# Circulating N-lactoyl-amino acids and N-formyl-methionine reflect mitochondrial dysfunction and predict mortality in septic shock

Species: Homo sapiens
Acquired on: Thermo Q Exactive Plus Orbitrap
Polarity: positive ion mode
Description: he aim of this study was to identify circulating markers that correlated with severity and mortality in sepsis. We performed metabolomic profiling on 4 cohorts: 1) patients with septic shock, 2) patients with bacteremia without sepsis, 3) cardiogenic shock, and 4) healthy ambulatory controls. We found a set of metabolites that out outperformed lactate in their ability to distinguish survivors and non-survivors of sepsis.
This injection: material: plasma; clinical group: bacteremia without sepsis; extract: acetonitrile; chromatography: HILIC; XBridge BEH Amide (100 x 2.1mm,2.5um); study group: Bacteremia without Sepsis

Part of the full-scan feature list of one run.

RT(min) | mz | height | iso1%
6.76 | 181.028 | 1.8e5 | -
6.76 | 117.066 | 1.4e5 | -
6.78 | 129.066 | 8.3e5 | -
6.78 | 315.055 | 7.0e5 | -
6.78 | 315.105 | 5.5e5 | -
6.78 | 318.088 | 5.5e5 | -
6.78 | 104.992 | 5.2e5 | -
6.78 | 393.057 | 4.6e5 | -
6.78 | 315.110 | 3.5e5 | -
6.78 | 74.096 | 3.1e5 | -
6.78 | 975.152 | 2.3e5 | -
6.78 | 203.139 | 2.2e5 | -
6.78 | 372.101 | 2.0e5 | -
6.78 | 229.118 | 1.7e5 | -
6.78 | 315.273 | 1.7e5 | -
6.78 | 276.196 | 1.1e5 | -
6.78 | 119.086 | 7.0e4 | -
6.80 | 315.095 | 9.4e5 | -
6.80 | 124.087 | 2.2e5 | -
6.80 | 705.046 | 1.3e5 | -
6.80 | 407.214 | 1.2e5 | -
6.80 | 103.050 | 5.2e4 | -
6.82 | 122.081 | 5.2e5 | -
6.82 | 731.731 | 2.5e5 | 71
6.82 | 126.091 | 2.0e5 | -
6.82 | 629.153 | 1.7e5 | -
6.82 | 276.119 | 1.6e5 | -
6.82 | 309.093 | 1.5e5 | -
6.82 | 76.076 | 9.0e4 | -
6.82 | 241.572 | 8.2e4 | -
6.82 | 194.103 | 7.2e4 | -
6.82 | 192.050 | 6.8e4 | -
6.82 | 310.132 | 6.2e4 | -
6.82 | 160.080 | 5.1e4 | -
6.82 | 190.107 | 4.9e4 | -
6.82 | 248.160 | 4.8e4 | -
6.82 | 274.176 | 3.7e4 | -
6.84 | 249.108 | 7.8e5 | 11
6.84 | 346.020 | 4.3e5 | -
6.84 | 317.056 | 3.3e5 | -
6.84 | 667.100 | 2.7e5 | 33
6.84 | 99.055 | 2.3e5 | -
6.84 | 337.050 | 1.0e5 | -
6.84 | 171.113 | 9.0e4 | -
6.84 | 318.129 | 7.3e4 | -
6.84 | 346.131 | 5.8e4 | -
6.84 | 290.269 | 4.7e4 | -
6.86 | 349.017 | 1.1e6 | -
6.86 | 375.009 | 6.6e5 | 11
6.86 | 128.954 | 6.2e5 | -
6.86 | 298.053 | 2.0e5 | -
6.86 | 451.203 | 1.5e5 | -
6.86 | 403.084 | 1.2e5 | -
6.86 | 171.076 | 7.8e4 | -
6.86 | 408.180 | 7.2e4 | -
6.86 | 148.097 | 6.0e4 | -
6.86 | 309.129 | 5.4e4 | -
6.86 | 136.076 | 4.9e4 | -
6.86 | 187.126 | 4.4e4 | -
6.86 | 315.149 | 3.8e4 | -
6.86 | 173.129 | 3.7e4 | -
6.86 | 116.082 | 3.7e4 | -
6.88 | 329.201 | 9.6e5 | 8
6.88 | 177.087 | 8.9e5 | -
6.88 | 337.062 | 8.0e5 | 12
6.88 | 282.058 | 7.2e5 | 10
6.88 | 473.149 | 5.6e5 | -
6.88 | 114.092 | 5.3e5 | -
6.88 | 347.018 | 5.0e5 | 14
6.88 | 241.070 | 3.8e5 | -
6.88 | 351.013 | 3.0e5 | -
6.88 | 157.061 | 2.8e5 | -
6.88 | 451.167 | 2.6e5 | -
6.88 | 337.143 | 2.3e5 | 18
6.88 | 256.300 | 1.5e5 | -
6.88 | 198.037 | 1.4e5 | -
6.88 | 370.999 | 1.2e5 | -
6.88 | 689.082 | 1.2e5 | -
6.88 | 72.081 | 8.9e4 | -
6.88 | 211.069 | 8.7e4 | -
6.88 | 727.029 | 7.5e4 | -
6.88 | 159.113 | 7.1e4 | -
6.88 | 711.064 | 6.7e4 | -
6.88 | 315.159 | 6.4e4 | -
6.88 | 227.064 | 6.4e4 | -
6.88 | 135.096 | 6.2e4 | -
6.88 | 673.116 | 4.9e4 | -
6.88 | 328.198 | 4.8e4 | -
6.88 | 197.053 | 4.3e4 | -
6.88 | 122.097 | 4.0e4 | -
6.88 | 153.159 | 3.4e4 | -
6.90 | 257.074 | 2.4e5 | -
6.90 | 396.990 | 2.1e5 | -
6.90 | 176.103 | 1.9e5 | -
6.90 | 85.040 | 1.8e5 | -
6.90 | 351.213 | 1.3e5 | -
6.90 | 87.046 | 5.5e4 | -
6.90 | 377.146 | 5.1e4 | -
6.90 | 174.087 | 5.1e4 | -
6.90 | 733.045 | 3.4e4 | -
